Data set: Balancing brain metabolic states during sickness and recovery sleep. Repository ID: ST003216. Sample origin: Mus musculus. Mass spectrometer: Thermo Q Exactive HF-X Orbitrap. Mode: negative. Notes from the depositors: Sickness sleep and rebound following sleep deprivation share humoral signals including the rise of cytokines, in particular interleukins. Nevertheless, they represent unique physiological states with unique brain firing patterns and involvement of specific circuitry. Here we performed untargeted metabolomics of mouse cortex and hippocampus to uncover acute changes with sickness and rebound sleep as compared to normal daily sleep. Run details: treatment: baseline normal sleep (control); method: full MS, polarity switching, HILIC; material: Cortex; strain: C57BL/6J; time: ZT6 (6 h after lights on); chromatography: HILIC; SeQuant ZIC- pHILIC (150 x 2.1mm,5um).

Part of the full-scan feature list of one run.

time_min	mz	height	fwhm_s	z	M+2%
12.57	276.880	3.5e5	165	-	-
12.60	174.952	1.6e6	10	-	-
12.62	121.029	4.6e6	16	-	-
12.64	275.882	1.2e6	258	-	-
12.66	101.061	4.4e6	8	-	-
12.68	143.108	3.6e6	40	-	-
12.68	174.952	1.7e6	13	-	-
12.70	166.994	1.5e6	28	-	-
12.70	496.026	7.4e5	9	1	-
12.70	320.062	7.2e5	9	-	-
12.74	219.175	4.2e6	13	-	-
12.74	171.139	1.7e6	130	-	-
12.74	272.887	6.7e5	255	-	-
12.74	350.910	4.5e5	26	-	-
12.74	174.970	3.6e5	9	-	-
12.77	174.914	2.9e5	18	-	-
12.79	121.029	4.5e6	16	-	-
12.79	237.908	9.1e5	8	-	-
12.79	218.898	3.8e5	24	-	-
12.81	138.020	3.8e6	3	-	-
12.81	176.961	3.0e6	12	-	-
12.81	112.051	1.4e6	22	-	-
12.85	138.019	4.3e6	30	-	-
12.85	219.175	4.3e6	9	-	-
12.85	214.937	2.3e6	31	-	-
12.85	93.001	9.6e5	27	-	-
12.85	156.930	5.1e5	40	-	-
12.85	350.866	3.4e5	40	-	-
12.87	93.034	4.6e6	4	-	-
12.87	174.970	3.6e5	10	-	-
12.89	84.009	1.6e6	7	-	-
12.90	94.990	4.6e6	12	-	-
12.98	112.937	8.7e5	13	-	-
12.98	156.950	4.6e5	35	-	-
12.98	288.901	3.2e5	12	-	-
13.00	84.009	2.0e6	34	-	-
13.00	234.936	6.5e5	50	-	-
13.00	106.965	3.3e5	53	-	-
13.02	174.938	1.5e6	6	-	-
13.05	94.990	4.0e6	10	-	-
13.05	176.961	2.6e6	22	-	-
13.05	174.975	1.6e6	26	-	-
13.05	89.024	1.0e6	7	-	-
13.09	87.045	3.3e6	12	-	-
13.09	317.874	1.3e6	9	-	-
13.09	158.433	3.5e5	8	-	-
13.11	94.990	4.3e6	4	-	-
13.11	534.870	4.2e5	249	-	-
13.13	358.906	8.6e5	248	-	-
13.15	129.092	2.8e6	27	-	-
13.15	73.029	2.3e6	7	-	-
13.15	174.976	1.6e6	13	-	-
13.18	121.029	4.6e6	17	-	-
13.20	350.908	4.5e5	43	-	-
13.24	157.123	4.7e6	18	-	-
13.24	174.961	1.5e6	27	-	-
13.24	166.994	1.3e6	9	-	-
13.26	143.108	3.6e6	24	-	-
13.26	214.937	1.9e6	4	-	-
13.26	200.953	2.9e5	247	-	-
13.28	89.024	1.1e6	15	-	-
13.32	96.969	2.8e6	30	-	-
13.32	129.092	2.8e6	12	-	-
13.32	214.937	1.7e6	4	-	-
13.32	171.139	1.7e6	24	-	-
13.32	174.952	1.6e6	17	-	-
13.32	902.758	3.7e5	73	1	-
13.33	138.019	4.0e6	6	-	-
13.33	174.938	1.5e6	26	-	-
13.33	350.910	4.8e5	33	-	-
13.33	156.930	4.7e5	26	-	-
13.33	94.038	3.5e5	149	-	-
13.33	350.868	3.2e5	25	-	-
13.33	88.040	3.0e5	71	-	-
13.35	73.029	2.3e6	4	-	-
13.37	397.840	3.3e5	9	-	-
13.39	84.009	1.9e6	20	-	-
13.39	89.024	1.1e6	8	-	-
13.41	138.020	3.8e6	8	-	-
13.41	87.045	3.6e6	13	-	-
13.41	174.974	1.2e6	6	-	-
13.41	165.041	5.2e5	602	-	-
13.43	176.961	2.4e6	15	-	-
13.45	214.936	1.7e6	8	-	-
13.47	166.994	1.3e6	9	-	-
13.50	101.061	4.3e6	25	-	-
13.50	171.139	1.8e6	9	-	-
13.50	350.973	3.0e5	18	-	-
13.52	145.098	4.3e5	12	-	-
13.58	174.939	1.1e6	6	-	-
13.58	156.963	3.9e5	7	-	-
13.60	94.990	4.0e6	11	-	-
13.60	156.930	4.0e5	19	-	-
13.60	174.969	3.1e5	10	-	-
13.62	96.970	2.5e6	16	-	-
13.62	73.029	2.3e6	16	-	-
13.62	174.938	1.3e6	22	-	-
13.62	115.040	9.3e5	63	-	-
13.63	138.020	4.0e6	6	-	-
13.63	174.952	1.6e6	20	-	-
